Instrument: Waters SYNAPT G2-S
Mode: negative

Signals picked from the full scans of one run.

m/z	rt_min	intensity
191.091	1.64	4.5e2
260.077	1.64	4.4e2
479.099	1.64	4.0e2
291.016	1.65	3.5e3
302.081	1.65	2.5e3
143.035	1.65	2.5e3
642.125	1.65	2.2e3
279.016	1.65	2.1e3
320.090	1.65	2.0e3
121.030	1.65	2.0e3
311.123	1.65	1.2e3
382.117	1.65	1.1e3
505.078	1.65	1.1e3
291.069	1.65	7.2e2
512.061	1.65	6.5e2
149.025	1.65	5.5e2
379.030	1.65	5.1e2
157.051	1.65	3.7e2
199.061	1.65	3.6e2
281.123	1.68	4.0e3
213.040	1.68	3.4e3
273.060	1.68	2.7e3
429.148	1.68	2.6e3
159.030	1.68	2.0e3
329.049	1.68	2.0e3
582.248	1.68	2.0e3
435.075	1.68	1.6e3
245.060	1.68	1.5e3
232.082	1.68	1.5e3
299.123	1.68	1.1e3
369.041	1.68	9.6e2
226.071	1.68	9.4e2
322.058	1.68	8.3e2
356.098	1.68	8.2e2
225.053	1.68	7.6e2
200.056	1.68	7.5e2
317.086	1.68	6.3e2
296.077	1.68	6.0e2
663.122	1.68	5.7e2
306.117	1.68	4.9e2
347.144	1.70	3.4e3
353.106	1.70	1.8e3
145.014	1.70	1.8e3
262.001	1.70	1.7e3
148.040	1.70	1.7e3
267.053	1.70	1.6e3
286.092	1.70	1.1e3
358.122	1.70	1.0e3
287.123	1.70	1.0e3
275.069	1.70	1.0e3
387.089	1.70	9.5e2
201.040	1.70	5.1e2
173.987	1.70	4.7e2
293.086	1.72	4.2e3
243.134	1.72	2.8e3
115.040	1.72	2.6e3
288.017	1.72	1.7e3
308.079	1.72	1.5e3
169.014	1.72	9.1e2
549.141	1.72	6.5e2
193.015	1.72	5.6e2
229.071	1.72	5.3e2
242.066	1.72	5.2e2
372.090	1.72	4.9e2
341.088	1.73	4.3e3
245.113	1.73	3.4e3
384.090	1.73	3.1e3
352.111	1.73	3.0e3
566.253	1.73	2.9e3
227.066	1.73	2.3e3
256.082	1.73	2.2e3
129.055	1.73	2.1e3
339.073	1.73	2.0e3
228.087	1.73	1.8e3
246.007	1.73	1.7e3
289.139	1.73	1.3e3
398.107	1.73	1.1e3
445.096	1.73	1.1e3
535.125	1.73	1.0e3
187.061	1.73	1.0e3
351.126	1.73	9.9e2
349.111	1.73	8.2e2
272.991	1.73	8.2e2
276.018	1.73	6.9e2
358.079	1.73	6.6e2
125.024	1.75	3.9e3
175.504	1.75	3.8e3
169.050	1.75	2.6e3
292.048	1.75	2.5e3
377.106	1.75	2.0e3
246.097	1.75	1.9e3
103.003	1.75	1.7e3
157.014	1.75	1.7e3
271.045	1.75	1.6e3
333.079	1.75	8.9e2
352.014	1.75	6.4e2
348.084	1.75	4.6e2
276.054	1.77	4.2e3
183.066	1.77	4.0e3
425.072	1.77	3.4e3
218.012	1.77	3.1e3
265.082	1.77	3.0e3
141.019	1.77	2.6e3
320.079	1.77	2.5e3
151.040	1.77	2.4e3
241.046	1.77	2.2e3
331.101	1.77	2.1e3
261.055	1.77	1.9e3
288.107	1.77	1.4e3
434.109	1.77	1.1e3
393.047	1.77	9.2e2
180.066	1.77	7.0e2
337.112	1.77	5.4e2
165.067	1.77	5.4e2
162.022	1.79	4.0e3
345.081	1.79	3.5e3
605.128	1.79	3.0e3
319.059	1.79	2.9e3
563.155	1.79	2.5e3
232.027	1.79	2.5e3
258.006	1.79	2.0e3
260.022	1.79	1.8e3
323.133	1.79	1.8e3
435.020	1.79	1.7e3
198.076	1.79	1.4e3
341.144	1.79	1.3e3
364.103	1.79	1.2e3
358.112	1.79	1.1e3
292.084	1.79	1.1e3
363.035	1.79	9.3e2
262.037	1.79	7.7e2
166.050	1.79	4.9e2
431.116	1.79	4.7e2
359.059	1.80	4.2e3
343.101	1.80	3.6e3
172.061	1.80	3.4e3
403.121	1.80	2.9e3
266.069	1.80	2.6e3
310.095	1.80	2.3e3
178.984	1.80	2.1e3
175.061	1.80	2.1e3
330.082	1.80	1.9e3
147.012	1.80	1.5e3
429.099	1.80	1.4e3
307.047	1.80	1.4e3
211.026	1.80	1.2e3
200.092	1.80	9.7e2
111.045	1.80	8.6e2
230.102	1.80	7.4e2
165.055	1.82	3.5e3
509.055	1.82	3.1e3
124.040	1.82	2.4e3
301.139	1.82	2.2e3
487.152	1.82	2.0e3
236.059	1.82	2.0e3
333.027	1.82	1.5e3
384.128	1.82	1.4e3
352.064	1.82	9.6e2
396.088	1.82	4.8e2
265.084	1.84	4.1e3
215.996	1.84	4.0e3
109.029	1.84	3.9e3
131.035	1.84	3.7e3
275.112	1.84	3.1e3
389.070	1.84	2.9e3
373.075	1.84	2.8e3
322.095	1.84	2.6e3
313.055	1.84	1.9e3
193.035	1.84	1.8e3
186.077	1.84	1.8e3
371.096	1.84	1.5e3
246.043	1.84	1.2e3
273.096	1.84	9.7e2
385.113	1.84	4.0e2
270.108	1.87	3.5e3
264.090	1.87	3.2e3
495.146	1.87	3.0e3
366.080	1.87	2.8e3
449.036	1.87	2.8e3
277.118	1.87	2.7e3
209.048	1.87	2.2e3
419.025	1.87	2.0e3
241.035	1.87	1.9e3
337.052	1.87	1.9e3
311.079	1.87	1.5e3
305.084	1.87	1.4e3
291.107	1.87	1.4e3
283.128	1.87	1.3e3
202.050	1.87	1.3e3
350.052	1.87	1.3e3
356.062	1.87	9.1e2
379.159	1.87	6.0e2
429.137	1.87	5.9e2
291.016	1.88	3.7e3
108.021	1.88	3.3e3
282.988	1.88	3.0e3
559.071	1.88	2.5e3
355.148	1.88	2.2e3
335.041	1.88	2.1e3
272.023	1.88	1.2e3
214.964	1.90	3.7e3
303.016	1.90	3.3e3
278.069	1.90	3.0e3
283.986	1.90	2.4e3
124.007	1.90	2.0e3
149.024	1.90	1.6e3
225.076	1.90	1.4e3
256.028	1.90	1.4e3
437.072	1.90	1.3e3
545.057	1.90	1.1e3
227.103	1.92	2.6e3
321.063	1.92	1.5e3
317.032	1.92	1.2e3
252.978	1.92	1.0e3
347.132	1.92	9.0e2
529.059	1.92	8.3e2
270.007	1.93	4.2e3
275.022	1.93	4.1e3
287.021	1.93	2.8e3
325.094	1.93	2.1e3
423.054	1.93	1.9e3
216.087	1.93	1.6e3
310.090	1.93	9.4e2
423.020	1.93	8.9e2
363.127	1.93	7.7e2
296.058	1.93	6.3e2
210.076	1.93	5.4e2
470.965	1.93	5.4e2
334.095	1.93	4.0e2
284.124	1.95	3.5e3
280.085	1.95	2.5e3
267.097	1.95	2.3e3
234.078	1.95	2.3e3
187.061	1.95	1.1e3
108.045	1.95	8.6e2
147.030	1.95	6.6e2
609.140	1.97	2.5e3
189.304	1.97	2.3e3
189.329	1.97	1.7e3
268.942	1.97	1.5e3
189.391	1.97	1.2e3
192.985	1.97	9.4e2
399.090	1.99	4.3e3
263.022	1.99	2.7e3
442.969	1.99	2.2e3
176.986	1.99	1.9e3
309.009	1.99	1.8e3
333.116	1.99	1.8e3
284.024	1.99	1.4e3
311.075	1.99	7.7e2
389.142	1.99	7.4e2
291.053	1.99	5.6e2
318.064	1.99	5.3e2
306.100	2.00	4.5e3
149.027	2.00	4.0e3
335.132	2.00	2.8e3
244.975	2.00	2.5e3
509.034	2.00	1.9e3
165.019	2.00	1.3e3
419.188	2.00	1.3e3
302.069	2.00	9.5e2
322.094	2.00	6.4e2
219.123	2.00	5.8e2
604.093	2.00	5.7e2
431.149	2.00	4.0e2
375.036	2.02	3.0e3
457.179	2.02	2.0e3
200.986	2.02	1.9e3
415.157	2.02	1.9e3
162.023	2.02	1.9e3
417.173	2.02	1.8e3
209.030	2.02	1.7e3
463.084	2.02	1.6e3
121.029	2.02	1.5e3
348.109	2.02	1.2e3
377.142	2.02	8.3e2
337.149	2.02	8.3e2
274.985	2.02	8.3e2
215.091	2.02	8.0e2
363.163	2.02	6.7e2
161.024	2.02	6.6e2
304.084	2.02	4.3e2
231.087	2.02	4.2e2
361.148	2.02	3.9e2
621.104	2.05	3.9e3
156.066	2.05	3.1e3
389.179	2.05	1.9e3
313.054	2.05	1.5e3
178.984	2.05	1.1e3
338.127	2.05	9.2e2
289.037	2.05	8.5e2
149.061	2.07	4.2e3
229.017	2.07	3.9e3
541.003	2.07	1.9e3
703.194	2.07	1.4e3
209.045	2.07	8.6e2
195.066	2.08	3.6e3
293.015	2.08	3.3e3
675.151	2.08	2.8e3
365.143	2.08	2.7e3
256.975	2.08	1.5e3
152.043	2.08	1.5e3
289.001	2.08	1.3e3
440.989	2.08	1.2e3
177.019	2.08	1.2e3
387.128	2.08	1.1e3
587.102	2.08	8.6e2
633.141	2.08	7.6e2
291.017	2.10	3.9e3
364.014	2.10	2.9e3
376.141	2.10	5.4e2
272.987	2.10	3.1e2
231.992	2.12	2.5e3
247.492	2.12	2.4e3
407.061	2.12	1.4e3
315.017	2.12	1.4e3
206.045	2.12	1.1e3
201.022	2.12	9.3e2
218.996	2.13	3.2e3
137.060	2.13	3.0e3
774.991	2.13	2.5e3
175.061	2.13	1.6e3
753.156	2.13	1.5e3
543.937	2.13	1.4e3
254.981	2.13	1.2e3
106.042	2.13	1.1e3
147.045	2.13	1.0e3
399.092	2.13	8.0e2
781.006	2.13	5.5e2
346.950	2.13	5.0e2
245.630	2.15	2.1e3
153.019	2.15	1.6e3
693.105	2.15	1.1e3
449.019	2.15	9.5e2
769.162	2.15	5.8e2
324.967	2.17	3.2e3
405.210	2.17	2.7e3
594.143	2.17	1.8e3
679.128	2.17	1.3e3
508.055	2.17	8.6e2
809.211	2.17	7.9e2
345.037	2.17	6.4e2
179.882	2.17	5.4e2
335.116	2.17	4.6e2
537.137	2.17	4.2e2
486.012	2.17	3.1e2
245.174	2.19	3.6e3
241.119	2.19	1.6e3
263.003	2.19	1.5e3
178.087	2.19	1.0e3
278.999	2.19	1.0e3
232.001	2.19	7.8e2
464.991	2.19	5.2e2
327.071	2.19	5.0e2
245.662	2.20	2.7e3
458.018	2.20	2.5e3
245.140	2.20	1.4e3
230.103	2.20	1.3e3
291.958	2.20	8.9e2
385.112	2.20	8.8e2
212.023	2.20	6.9e2
681.147	2.20	5.0e2
383.043	2.20	4.9e2
621.104	2.20	4.5e2
307.084	2.23	2.9e3
495.972	2.23	2.9e3
363.164	2.23	2.8e3
270.991	2.23	1.8e3
187.006	2.23	1.2e3
510.996	2.23	9.5e2
212.438	2.23	9.1e2
336.109	2.23	8.6e2
304.085	2.23	6.0e2
497.971	2.23	5.5e2
590.150	2.23	5.3e2
389.179	2.25	3.3e3
614.160	2.25	3.1e3
193.035	2.25	2.3e3
257.048	2.25	2.0e3
695.120	2.25	1.5e3
327.106	2.25	1.3e3
134.037	2.25	1.2e3
626.075	2.25	9.8e2
178.027	2.25	9.6e2
387.127	2.25	9.2e2
149.060	2.25	7.4e2
403.159	2.25	6.5e2
231.997	2.25	6.4e2
291.017	2.25	5.7e2
199.006	2.25	5.5e2
333.117	2.25	5.5e2
212.485	2.25	5.3e2
554.092	2.25	4.6e2
133.030	2.25	4.4e2
609.142	2.27	9.8e2
720.145	2.27	9.8e2
212.376	2.27	5.7e2
212.391	2.27	4.2e2
287.148	2.27	3.1e2
241.992	2.27	3.0e2
